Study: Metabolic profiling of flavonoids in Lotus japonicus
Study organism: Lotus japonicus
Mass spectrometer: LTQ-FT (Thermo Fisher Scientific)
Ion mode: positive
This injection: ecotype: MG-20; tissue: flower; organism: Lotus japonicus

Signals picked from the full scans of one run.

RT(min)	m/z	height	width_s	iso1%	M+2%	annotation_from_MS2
0.93	266.233	6.7e4	45	-	-
1.18	266.233	6.5e4	30	-	-
1.88	266.233	6.6e4	57	16	-
2.59	266.233	5.7e4	31	-	-
3.17	249.206	6.1e4	31	-	-
3.24	266.233	4.7e4	43	-	-
3.50	249.206	5.7e4	28	19	-
3.97	249.206	5.5e4	32	-	-
4.44	623.931	4.6e4	21	68	-
4.52	249.206	5.4e4	21	-	-
4.90	280.993	6.5e4	29	-	-
4.90	570.326	4.8e4	48	64	-
5.03	265.016	5.3e4	29	27	-
5.14	299.964	1.4e5	18	-	-
5.14	315.941	6.5e4	22	-	-
5.27	1101.698	6.5e4	18	-	-
5.39	1139.654	4.8e5	18	66	25
5.39	1139.610	6.9e4	18	63	29
5.39	569.828	4.7e4	18	-	-
5.98	455.116	4.1e5	11	17	-
5.98	564.214	3.6e5	11	-	-
5.98	549.214	1.8e5	11	18	-
5.98	504.193	8.2e4	10	-	-
6.02	395.095	6.1e4	20	-	-
6.02	352.270	4.4e4	7	-	-
6.06	490.177	1.2e5	13	18	-
6.10	325.113	9.8e4	12	-	-
6.10	219.027	5.4e4	12	-	-
6.10	705.186	5.1e4	12	-	-
6.10	381.075	4.7e4	14	-	-
6.16	610.284	5.7e4	35	-	-
6.22	1139.653	3.0e5	21	67	22
6.22	810.416	6.1e4	27	-	-
6.22	1124.683	5.4e4	17	42	-
6.28	475.177	4.4e5	36	-	-
6.28	637.230	9.2e4	27	22	-
6.28	365.105	7.5e4	11	-	-
6.28	462.182	4.9e4	29	-	-
6.28	519.178	4.8e4	18	-	-
6.34	360.150	8.4e4	17	-	-
6.34	382.083	7.4e4	21	-	-
6.34	364.269	7.1e4	9	-	-
6.40	458.187	1.4e6	12	18	-
6.40	229.094	1.1e5	8	-	-
6.40	705.186	8.5e4	14	26	5
6.40	620.240	6.9e4	8	-	-
6.44	543.133	1.4e5	27	20	-
6.48	381.080	5.4e5	32	-	-
6.48	360.150	1.2e5	19	10	-
6.48	707.222	6.5e4	36	21	-
6.48	723.196	5.8e4	35	22	-
6.52	704.214	1.4e5	14	51	-
6.52	365.106	8.5e4	32	12	-
6.52	875.272	8.4e4	14	60	-
6.52	476.181	7.0e4	36	-	-
6.52	475.170	6.6e4	36	-	-
6.52	448.167	4.5e4	21	-	-
6.58	504.193	2.2e5	13	-	-
6.58	746.329	8.1e4	21	37	14
7.12	613.159	3.0e5	11	19	-
7.12	460.203	8.3e4	13	-	-
7.12	307.083	5.2e4	13	-	-
7.48	376.038	8.4e4	237	19	-
8.47	1139.653	3.6e5	191	-	-
8.53	1141.659	8.6e4	164	40	12
8.73	1140.657	2.3e5	160	-	-
9.73	228.134	5.2e4	15	-	-
10.11	615.036	6.5e4	27	20	-
10.83	376.038	6.9e4	104	-	-
11.89	1139.653	2.9e5	289	69	25
11.99	613.160	9.4e4	37	24	-
11.99	480.114	9.1e4	44	19	-
11.99	317.096	5.8e4	40	-	-
12.24	627.176	1.3e5	35	18	10
12.35	279.155	2.8e5	25	12	-
12.53	839.408	1.3e5	36	47	14
12.53	380.301	1.0e5	33	18	-
12.60	1232.792	1.1e5	30	73	27
13.04	376.038	8.8e4	404	-	-
13.29	380.301	1.0e5	27	21	-
13.42	780.314	7.7e4	27	30	10
13.49	830.293	5.9e4	30	42	11
13.55	627.176	8.0e4	30	27	12
14.04	268.104	2.2e5	32	11	-
14.22	1238.781	4.5e4	30	75	40
14.32	321.099	1.8e5	21	-	-
14.37	641.191	3.5e5	24	22	9
14.41	249.206	4.5e4	52	-	-
14.67	321.099	1.0e5	17	-	-
14.95	641.191	4.1e5	20	23	10
14.95	321.099	2.2e5	18	21	-
15.20	249.206	4.4e4	45	-	-
15.85	249.206	4.5e4	36	-	-
16.09	517.201	4.8e4	26	-	-
16.09	495.219	4.4e4	26	-	-
16.13	270.095	1.1e5	26	-	-
16.13	637.745	7.6e4	22	55	-
16.17	514.192	2.3e5	26	53	-
16.21	265.139	6.9e4	30	-	-
16.25	390.639	6.7e4	26	29	-
16.25	522.178	5.9e4	22	40	-
16.34	483.243	8.5e4	18	21	-
16.52	249.206	4.6e4	36	19	-
16.91	1118.723	8.7e4	227	-	-
17.17	249.206	5.0e4	43	-	-
17.56	1119.727	5.9e4	233	43	11
17.69	284.110	4.5e4	15	-	-
17.82	427.208	1.7e5	13	-	-
17.90	1266.775	7.4e4	35	73	31
17.90	207.113	4.7e4	20	-	-
17.96	414.285	2.2e5	35	25	-
17.96	491.179	6.2e4	14	58	-
17.96	282.095	6.1e4	14	-	-
18.01	425.192	2.9e5	17	24	-
18.01	485.213	1.6e5	28	22	-
18.01	342.116	7.9e4	32	15	-
18.01	372.238	5.6e4	24	28	-
18.05	358.090	6.4e4	32	11	-
18.05	372.238	5.6e4	35	28	-
18.34	587.245	2.3e5	23	28	5
18.34	427.208	1.2e5	17	23	-
18.43	425.192	3.7e5	17	23	-
18.43	439.192	7.6e4	16	29	-
18.43	460.122	4.3e4	22	19	-
18.48	444.148	9.8e4	22	21	-
18.48	425.186	5.4e4	24	19	-
18.62	546.179	7.9e4	30	50	-
18.62	530.204	4.4e4	30	-	-
18.68	667.746	8.4e4	34	70	-
18.74	249.206	4.7e4	103	-	-
19.04	1118.724	7.9e4	65	75	29
19.10	277.136	4.6e4	14	-	-	C11H21N2O6+
19.22	269.096	5.6e4	21	-	-
19.33	298.069	2.6e5	21	12	-
19.39	538.192	7.6e5	39	53	-
19.39	282.095	6.8e5	39	12	-
19.39	408.639	1.1e5	43	36	-
19.39	538.183	1.0e5	39	52	-
19.39	416.625	9.3e4	36	34	-
19.39	541.191	7.1e4	36	-	-
19.39	519.210	7.1e4	25	-	-
19.39	536.245	5.6e4	29	-	-
19.45	277.139	8.9e5	32	11	-	C11H21N2O6+
19.45	260.113	7.7e5	29	12	-	C11H18NO6+
19.45	541.201	4.5e5	36	21	-
19.45	519.219	4.4e5	25	24	-
19.45	422.166	2.3e5	22	19	-
19.45	810.917	2.0e5	873	-	-
19.45	439.193	8.0e4	22	-	-
19.45	422.160	4.4e4	22	25	-
19.57	546.179	1.0e5	36	47	-
19.57	530.204	7.1e4	36	54	-
19.57	269.097	5.9e4	18	-	-
19.99	249.206	4.7e4	69	-	-
20.23	1119.727	6.1e4	166	40	-
20.59	277.139	5.8e4	29	-	-
20.83	1118.724	9.4e4	163	-	-
21.51	249.206	4.5e4	50	-	-
21.96	370.295	1.8e5	19	20	-
21.96	1222.787	1.3e5	23	84	29
22.03	516.176	1.4e5	27	19	-
22.22	249.206	4.4e4	37	19	-
22.29	401.121	9.9e4	18	-	-
22.29	380.192	4.8e4	15	-	-
22.35	385.147	1.8e5	15	-	-
22.35	260.113	5.2e4	61	18	-
22.52	523.241	1.0e5	21	-	-
22.52	424.182	1.0e5	18	-	-
22.52	261.625	4.7e4	21	23	-
22.58	284.111	7.6e5	25	11	-
22.58	523.250	6.8e5	21	23	2
22.58	545.232	4.9e5	25	21	-
22.58	279.155	4.2e5	25	12	-
22.58	300.084	2.5e5	22	18	-
22.58	672.785	2.1e5	32	69	-
22.58	414.137	1.6e5	18	-	-
22.58	325.137	9.3e4	22	15	-
22.58	545.222	8.0e4	18	-	-
22.58	534.235	6.8e4	32	51	-
22.58	561.206	5.0e4	22	25	-
22.58	430.111	4.9e4	14	-	-
22.64	542.224	4.8e5	32	50	-
22.64	411.663	1.2e5	36	42	-
22.64	550.210	1.1e5	32	49	-
22.64	542.214	6.9e4	32	48	-
22.70	1124.641	9.3e4	221	-	-
22.76	609.281	4.2e5	295	35	-
22.76	446.164	7.0e4	18	-	-
22.76	441.208	6.1e4	28	-	-
22.76	609.268	5.4e4	198	-	-
22.82	789.209	2.0e5	13	40	-
22.82	811.191	5.4e4	13	-	-
22.99	474.174	8.9e4	22	26	-
22.99	249.206	4.4e4	37	-	-
23.05	279.155	6.7e4	40	-	-
23.05	266.233	4.6e4	29	-	-
23.13	789.209	3.2e5	15	36	11
23.13	811.191	8.6e4	15	28	-
23.30	416.153	2.7e5	14	18	-
23.30	1118.724	1.1e5	107	67	28
